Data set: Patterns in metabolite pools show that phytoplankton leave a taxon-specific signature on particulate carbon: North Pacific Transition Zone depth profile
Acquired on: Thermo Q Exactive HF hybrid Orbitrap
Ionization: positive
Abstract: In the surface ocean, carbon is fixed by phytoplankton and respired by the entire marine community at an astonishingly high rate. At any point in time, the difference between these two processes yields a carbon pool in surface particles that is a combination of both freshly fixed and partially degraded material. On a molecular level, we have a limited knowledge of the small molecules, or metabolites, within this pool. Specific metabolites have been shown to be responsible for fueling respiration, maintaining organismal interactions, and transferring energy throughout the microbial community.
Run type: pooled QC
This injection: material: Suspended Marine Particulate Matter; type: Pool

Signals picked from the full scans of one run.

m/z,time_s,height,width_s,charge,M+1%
481.904,884,4.1e5,34,-,-
319.988,884,4.2e5,45,-,-
245.025,885,6.6e5,63,-,-
144.982,890,1.3e7,582,-,-
265.004,890,6.6e5,113,-,-
292.014,891,3.6e5,114,-,-
333.969,891,3.5e5,43,-,-
250.988,897,6.2e6,118,1,2
146.980,897,5.7e6,583,-,-
268.014,897,6.5e5,333,-,-
145.986,897,5.7e5,557,-,-
278.961,897,3.6e5,51,-,-
244.024,906,4.8e6,67,-,-
84.081,906,5.5e5,238,-,-
202.997,908,1.7e6,66,-,-
246.021,917,7.9e5,63,-,-
260.001,917,6.1e5,62,1,10
221.008,918,4.7e5,63,1,14
114.092,927,5.9e5,640,-,-
233.915,930,1.3e6,262,-,-
182.033,937,4.7e5,286,-,-
235.913,947,1.2e6,265,-,-
118.087,1009,1.4e7,424,1,5
87.092,1009,5.2e6,4,-,-
62.061,1009,5.0e6,404,-,-
101.071,1009,2.6e6,4,-,-
202.997,1009,1.8e6,4,1,11
126.103,1009,1.7e6,4,-,-
95.061,1009,1.6e6,400,-,-
133.028,1009,1.5e6,4,-,-
111.092,1009,1.4e6,4,-,-
124.087,1009,1.3e6,22,-,-
98.072,1009,1.1e6,4,-,-
112.087,1009,1.1e6,268,1,5
276.965,1009,9.6e5,4,1,12
156.991,1009,9.2e5,4,-,-
97.077,1009,9.1e5,4,-,-
130.098,1009,8.9e5,4,-,-
248.022,1009,8.0e5,4,-,-
103.087,1009,7.8e5,4,-,-
114.103,1009,7.4e5,5,-,-
117.066,1009,7.4e5,4,-,-
125.071,1009,6.5e5,5,1,7
126.066,1009,6.5e5,172,-,-
113.071,1009,6.3e5,4,-,-
102.067,1009,6.0e5,4,-,-
90.092,1009,5.7e5,404,-,-
129.102,1009,5.6e5,4,-,-
391.959,1009,5.5e5,4,-,-
465.926,1009,5.4e5,4,-,-
194.118,1009,5.3e5,314,-,-
99.056,1009,5.1e5,12,-,-
142.098,1009,5.1e5,4,-,-
140.082,1009,4.9e5,4,-,-
317.991,1009,4.9e5,4,-,-
127.087,1009,4.8e5,4,-,-
85.077,1009,4.7e5,4,-,-
109.076,1009,4.5e5,4,-,-
128.082,1009,4.3e5,4,-,-
113.108,1009,4.3e5,4,-,-
145.097,1009,4.2e5,6,-,-
89.072,1009,4.1e5,4,-,-
117.103,1009,4.1e5,4,-,-
132.102,1009,4.1e5,325,-,-
154.098,1009,3.7e5,4,-,-
88.076,1009,3.7e5,79,-,-
131.082,1009,3.6e5,4,-,-
73.077,1009,3.6e5,4,-,-
111.056,1009,3.5e5,376,-,-
122.072,1009,3.5e5,4,-,-
104.071,1009,3.5e5,64,-,-
170.068,1020,8.0e5,18,2,17
147.113,1026,3.4e5,22,1,7
166.046,1027,5.5e5,400,-,-
175.119,1062,3.3e6,20,1,7
296.046,1073,4.2e5,369,-,-
180.044,1111,4.7e5,384,-,-
353.936,1132,8.4e5,232,-,-
88.076,1148,3.3e5,86,-,-
164.067,1158,1.1e7,391,1,10
139.018,1158,2.1e6,382,-,-
355.934,1159,3.9e5,232,-,-
125.038,1185,1.4e6,385,-,-
124.044,1195,4.2e5,383,-,-
141.051,1231,2.5e6,384,-,-
199.042,1244,3.7e5,225,-,-
197.009,1244,3.6e5,226,-,-
151.035,1256,6.1e5,381,-,-
97.992,1258,7.6e5,379,-,-
123.041,1263,1.0e7,385,-,-
181.031,1263,8.5e5,277,-,-
143.049,1263,3.6e5,381,-,-
124.041,1266,1.3e6,385,-,-
61.040,1274,1.1e6,406,-,-
74.097,1298,1.9e6,371,-,-
122.007,1305,1.5e6,12,1,12
163.033,1305,4.9e5,12,1,13
120.972,1306,1.9e6,7,1,12
130.967,1306,4.6e5,242,-,-
186.944,1306,3.3e6,12,1,12
